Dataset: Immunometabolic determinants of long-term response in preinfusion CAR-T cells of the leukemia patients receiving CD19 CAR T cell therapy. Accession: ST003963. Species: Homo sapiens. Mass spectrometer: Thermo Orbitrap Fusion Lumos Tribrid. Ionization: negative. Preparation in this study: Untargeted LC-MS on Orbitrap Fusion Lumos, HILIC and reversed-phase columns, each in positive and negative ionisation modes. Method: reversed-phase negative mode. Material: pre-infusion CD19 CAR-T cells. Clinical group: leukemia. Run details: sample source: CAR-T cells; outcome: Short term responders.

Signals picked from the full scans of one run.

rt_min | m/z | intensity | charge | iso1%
9.41 | 201.999 | 2.4e5 | - | -
9.41 | 202.115 | 1.6e5 | - | -
9.41 | 764.526 | 1.1e5 | - | -
9.41 | 850.562 | 9.4e4 | - | -
9.41 | 489.037 | 6.2e4 | - | -
9.41 | 417.036 | 5.9e4 | - | -
9.41 | 599.036 | 5.8e4 | - | -
9.41 | 198.984 | 5.7e4 | - | -
9.41 | 581.006 | 5.4e4 | - | -
9.41 | 428.982 | 4.9e4 | - | -
9.41 | 392.981 | 4.9e4 | - | -
9.41 | 594.413 | 4.8e4 | - | -
9.41 | 504.993 | 4.5e4 | - | -
9.41 | 465.036 | 4.5e4 | - | -
9.42 | 202.109 | 2.5e5 | - | -
9.42 | 808.286 | 1.6e5 | - | -
9.43 | 573.020 | 7.0e4 | - | -
9.46 | 591.029 | 6.7e4 | - | -
9.46 | 559.003 | 6.2e4 | - | -
9.46 | 409.030 | 5.7e4 | - | -
9.46 | 806.584 | 5.6e4 | - | -
9.46 | 309.146 | 5.5e4 | - | -
9.46 | 294.983 | 4.7e4 | - | -
9.46 | 221.004 | 4.5e4 | - | -
9.46 | 711.029 | 4.5e4 | - | -
9.47 | 593.007 | 6.4e4 | - | -
9.47 | 516.994 | 5.8e4 | - | -
9.47 | 562.995 | 5.6e4 | - | -
9.47 | 319.020 | 5.6e4 | - | -
9.47 | 229.998 | 5.0e4 | - | -
9.47 | 261.016 | 4.6e4 | - | -
9.47 | 277.010 | 4.5e4 | - | -
9.51 | 202.128 | 1.1e5 | - | -
9.51 | 285.017 | 6.0e4 | - | -
9.52 | 808.313 | 1.9e5 | - | -
9.52 | 683.034 | 7.9e4 | - | -
9.52 | 367.198 | 7.6e4 | - | -
9.52 | 230.988 | 7.0e4 | - | -
9.52 | 491.034 | 6.9e4 | - | -
9.52 | 540.993 | 5.8e4 | - | -
